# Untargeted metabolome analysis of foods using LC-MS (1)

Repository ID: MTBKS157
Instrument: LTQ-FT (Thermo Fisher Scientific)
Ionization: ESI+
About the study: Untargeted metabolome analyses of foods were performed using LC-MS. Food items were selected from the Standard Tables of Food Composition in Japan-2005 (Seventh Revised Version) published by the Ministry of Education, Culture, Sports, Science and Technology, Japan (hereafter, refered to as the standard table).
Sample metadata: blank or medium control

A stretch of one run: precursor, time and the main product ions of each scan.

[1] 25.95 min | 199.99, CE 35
159.00 100
122.21 3
84.08 7
72.95 14

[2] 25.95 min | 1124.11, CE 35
1124.30 100
892.02 27

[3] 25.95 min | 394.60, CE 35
376.95 26
349.50 22
338.95 100

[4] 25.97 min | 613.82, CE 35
610.21 77
570.96 62
527.77 100
454.93 77
316.47 31

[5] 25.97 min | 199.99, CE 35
182.10 24
158.78 100
122.24 7
97.99 9
96.97 3
96.17 4

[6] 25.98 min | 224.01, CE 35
208.23 6
206.86 29
201.10 7
193.04 7
182.93 100
181.01 12
150.04 7

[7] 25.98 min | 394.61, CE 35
377.28 27
376.33 47
358.95 86
349.15 24
335.11 29
321.02 100

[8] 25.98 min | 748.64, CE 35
740.77 100
639.33 23

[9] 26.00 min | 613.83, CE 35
595.95 39
576.65 23
570.72 100
484.21 65
433.31 35
432.30 89

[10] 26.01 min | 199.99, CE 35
181.03 7
158.90 100
87.75 10
82.83 4

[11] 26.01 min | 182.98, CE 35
141.81 100

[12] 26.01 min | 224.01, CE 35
207.25 27
205.76 11
204.00 9
200.85 5
196.19 5
192.99 6
182.86 100
165.04 6
91.00 5

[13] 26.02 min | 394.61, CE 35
377.48 18
353.81 55
348.98 25
281.95 18
280.94 21
254.15 99
123.32 100

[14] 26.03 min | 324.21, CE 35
268.12 100
212.00 4

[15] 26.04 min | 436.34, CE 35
409.00 10
391.09 100
390.20 8
260.73 4
149.06 6

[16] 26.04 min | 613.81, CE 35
598.73 35
584.87 29
567.39 100
551.25 89

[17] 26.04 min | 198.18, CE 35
179.90 49
163.39 46
151.94 33
135.21 34
128.05 78
121.06 100
93.07 49
83.10 98
79.04 30
70.92 36

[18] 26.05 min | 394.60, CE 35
377.59 44
376.70 100
243.30 15
169.07 39

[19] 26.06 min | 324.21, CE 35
268.22 100
212.17 4

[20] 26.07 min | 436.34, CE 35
436.06 10
391.04 100

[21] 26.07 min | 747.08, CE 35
728.77 100
431.35 81

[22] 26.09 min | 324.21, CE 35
268.16 100
212.13 4

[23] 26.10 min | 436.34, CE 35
391.16 100
193.99 4

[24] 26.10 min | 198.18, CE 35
180.26 100
156.99 80
128.04 52
120.96 76
106.92 56
97.11 58
95.01 38
86.02 39
83.01 46
81.02 39

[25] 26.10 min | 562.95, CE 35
522.16 67
517.26 100
460.26 31
432.95 11

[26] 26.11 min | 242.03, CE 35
224.08 11
216.91 6
200.93 100
199.17 4
198.23 3
78.92 9

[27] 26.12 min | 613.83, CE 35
613.81 100
574.94 25
567.93 80
524.78 37

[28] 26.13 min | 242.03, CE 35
225.06 6
224.05 15
200.96 100
199.03 4
188.18 3
182.83 9

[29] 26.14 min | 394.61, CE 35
377.15 100
372.60 27
354.34 16
352.73 26
287.23 11
250.00 18

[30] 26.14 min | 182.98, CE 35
141.96 100

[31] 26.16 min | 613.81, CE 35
523.01 19
410.89 29
187.88 100

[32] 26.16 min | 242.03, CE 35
224.05 5
214.10 5
200.86 100
164.12 7

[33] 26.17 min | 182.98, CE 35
141.91 100

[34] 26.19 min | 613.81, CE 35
567.01 100

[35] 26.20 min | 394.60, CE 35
386.26 72
366.93 30
365.21 31
351.17 35
349.04 100
339.13 50
255.64 28

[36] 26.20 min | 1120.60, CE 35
1084.24 100

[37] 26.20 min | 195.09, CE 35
177.03 31
154.00 11
138.77 6
137.90 100
133.12 35
89.09 20

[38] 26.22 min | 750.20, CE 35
749.97 100
562.86 26

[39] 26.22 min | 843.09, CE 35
281.23 100

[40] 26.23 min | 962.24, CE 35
928.55 41
913.94 100
290.30 24

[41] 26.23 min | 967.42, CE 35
967.25 100
931.69 32
273.32 17

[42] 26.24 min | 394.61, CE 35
377.04 45
375.79 100
353.35 49
349.21 39
348.25 24
330.19 21
280.95 52
254.16 7
230.95 11
161.16 23

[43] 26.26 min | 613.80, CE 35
596.71 100
568.21 41
509.61 26
397.35 88
176.92 23

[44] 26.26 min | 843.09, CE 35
833.62 63
828.85 39
824.64 26
734.89 50
733.85 100

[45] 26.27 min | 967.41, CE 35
759.24 100

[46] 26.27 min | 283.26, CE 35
265.29 100
247.24 20
242.12 12
182.94 7
176.79 12
163.02 7
151.02 6
149.22 11
135.24 8
133.02 11

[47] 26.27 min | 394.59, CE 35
348.96 100
253.08 39

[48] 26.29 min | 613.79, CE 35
590.07 100
555.04 35
379.43 55

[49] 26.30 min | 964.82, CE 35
920.73 100
900.25 19
884.82 9

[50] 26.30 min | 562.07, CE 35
544.00 54
503.61 100
458.40 99
235.21 88

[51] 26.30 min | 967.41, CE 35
857.30 100
377.35 56

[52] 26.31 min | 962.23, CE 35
841.45 100
668.55 56

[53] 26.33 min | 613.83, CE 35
589.77 15
559.63 19
526.00 22
509.25 100
393.83 26
238.00 20

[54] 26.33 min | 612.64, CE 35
594.79 67
351.42 37
284.81 100

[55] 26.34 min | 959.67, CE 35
912.54 100
813.19 48
592.23 49

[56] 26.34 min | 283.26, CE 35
265.24 100
247.14 26
241.03 11
213.14 5
207.05 6
176.98 16
143.16 5
135.20 6
133.14 18
94.94 5

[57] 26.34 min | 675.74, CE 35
675.89 48
657.73 87
639.73 16
603.75 35
600.61 100
264.02 32

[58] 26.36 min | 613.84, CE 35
613.71 100
599.19 23
595.80 33
578.04 27
529.11 48
328.55 25
226.96 90

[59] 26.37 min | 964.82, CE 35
889.65 100
545.67 79

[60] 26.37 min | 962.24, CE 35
907.93 38
834.96 100

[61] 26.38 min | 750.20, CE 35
712.27 100
352.57 72

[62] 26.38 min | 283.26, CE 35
265.28 100
255.17 9
247.32 45
226.61 10
219.17 20
199.27 29
165.11 9
155.32 13
149.03 12
135.13 17

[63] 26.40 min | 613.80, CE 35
568.22 89
415.45 51
342.40 100
269.91 50

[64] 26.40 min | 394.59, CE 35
376.65 100
253.95 76
201.98 77
195.20 67

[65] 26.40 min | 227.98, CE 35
210.19 3
205.42 8
186.85 100
133.00 3
109.22 5

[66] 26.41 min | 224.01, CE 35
208.02 5
207.11 35
205.83 6
203.43 19
201.13 4
196.17 7
183.02 100
179.81 10
107.90 6
95.91 6

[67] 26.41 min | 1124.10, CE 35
1105.76 94
838.44 65
800.78 100

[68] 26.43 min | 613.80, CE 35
577.48 46
469.38 100

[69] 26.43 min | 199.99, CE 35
158.84 100
97.97 4
97.03 5
96.03 4

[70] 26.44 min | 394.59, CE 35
353.38 84
280.45 77
254.49 100
151.09 46

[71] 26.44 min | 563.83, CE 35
522.77 43
483.37 100
254.93 36

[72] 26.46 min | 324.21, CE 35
268.17 100

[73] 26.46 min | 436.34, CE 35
420.83 4
418.32 5
406.68 3
395.10 4
391.61 4
391.00 100

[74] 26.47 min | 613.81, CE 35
597.34 69
578.96 54
514.40 18
488.63 100
463.58 13

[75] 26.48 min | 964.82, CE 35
436.88 100

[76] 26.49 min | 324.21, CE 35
268.11 100
212.13 4

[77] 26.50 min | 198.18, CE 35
180.31 16
135.18 35
125.16 43
113.97 17
106.89 23
96.96 100
82.80 16
81.20 45
71.87 19
69.07 29

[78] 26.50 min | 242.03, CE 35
223.84 6
213.90 18
213.24 13
200.97 100
200.24 40
159.97 9
158.22 4
124.04 5
121.84 5

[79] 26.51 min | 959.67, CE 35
909.56 27
850.72 100
845.38 33
716.91 32
324.17 36
289.63 62

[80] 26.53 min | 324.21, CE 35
268.19 100
212.02 3

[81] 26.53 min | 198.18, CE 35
180.22 71
135.08 20
121.04 34
111.08 42
106.99 49
96.77 100
94.86 43
82.82 53
81.13 25
68.96 57

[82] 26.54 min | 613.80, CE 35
567.96 100
286.87 66

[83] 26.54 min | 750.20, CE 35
407.71 100
278.58 37

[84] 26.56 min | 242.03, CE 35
224.32 18
214.05 10
210.13 15
200.93 100
197.13 4

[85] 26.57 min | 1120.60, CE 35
1035.77 67
990.09 100
962.87 52

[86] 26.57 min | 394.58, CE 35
352.99 100
347.80 26
318.05 58
289.31 23
235.20 38
219.13 13
175.02 85
149.01 45

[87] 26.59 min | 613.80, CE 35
515.57 100
329.57 65
221.04 47

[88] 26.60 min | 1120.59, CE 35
596.64 100
575.13 70

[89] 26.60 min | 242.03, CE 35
225.46 21
213.18 17
200.81 100
176.33 5
162.88 9
125.21 13
115.03 15
96.92 11

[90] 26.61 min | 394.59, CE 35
352.82 100
349.08 52
333.93 95
282.87 50

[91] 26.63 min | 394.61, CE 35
377.40 18
356.04 100
349.12 21
254.24 26
167.97 62

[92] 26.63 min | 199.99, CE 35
167.98 13
158.93 100
100.02 16
98.09 5
97.46 12

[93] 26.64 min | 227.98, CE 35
215.46 8
209.86 8
186.95 100

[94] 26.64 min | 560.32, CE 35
541.05 32
533.88 100
531.44 20
525.59 16
516.75 40
504.72 29

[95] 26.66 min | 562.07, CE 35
554.12 100
533.66 27
509.04 29
487.38 55
484.73 54
292.92 23
219.29 16

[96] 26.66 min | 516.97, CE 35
498.95 39
481.85 50
473.99 100
458.84 61

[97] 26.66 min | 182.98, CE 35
141.91 100

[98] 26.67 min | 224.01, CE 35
207.31 7
206.64 5
204.12 8
183.01 100
179.98 9
177.84 6
148.04 7
142.89 12
124.55 4

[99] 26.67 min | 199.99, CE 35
182.29 12
181.15 5
158.84 100
157.69 3
127.82 5
95.83 5

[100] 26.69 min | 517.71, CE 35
487.91 100
475.78 22

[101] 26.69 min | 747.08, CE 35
732.68 66
700.99 60
468.79 100

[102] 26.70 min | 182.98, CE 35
165.19 4
141.88 100

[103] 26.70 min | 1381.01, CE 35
686.22 100
637.39 52

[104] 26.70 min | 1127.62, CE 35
964.18 100
684.94 66
487.81 73

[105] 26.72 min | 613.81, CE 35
375.61 73
321.13 100

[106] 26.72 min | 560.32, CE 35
541.77 97
513.91 92
322.35 100
193.07 34

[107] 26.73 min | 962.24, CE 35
960.40 100
731.63 43

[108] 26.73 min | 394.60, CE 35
172.80 58
169.12 100

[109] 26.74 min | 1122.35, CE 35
1122.53 42
990.11 100
890.17 15
879.28 19
878.31 32
858.17 25
767.07 5
646.10 8

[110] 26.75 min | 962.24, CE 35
362.34 100
311.64 51

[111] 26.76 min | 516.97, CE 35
499.02 36
437.76 100
325.16 39

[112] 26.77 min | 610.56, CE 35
573.67 35
568.77 100
563.84 78

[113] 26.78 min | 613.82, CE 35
613.65 38
511.77 64
473.39 63
357.19 100

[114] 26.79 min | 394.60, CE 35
348.73 55
331.22 25
325.17 100

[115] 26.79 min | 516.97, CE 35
498.40 93
489.49 100
478.49 50
454.73 42
139.90 23

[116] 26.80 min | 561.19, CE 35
525.04 100
515.20 81
464.45 22
461.38 46
443.94 15

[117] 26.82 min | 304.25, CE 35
286.92 57
276.99 18
262.90 100
226.31 45
147.38 16

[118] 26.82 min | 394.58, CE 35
377.31 100
349.31 65
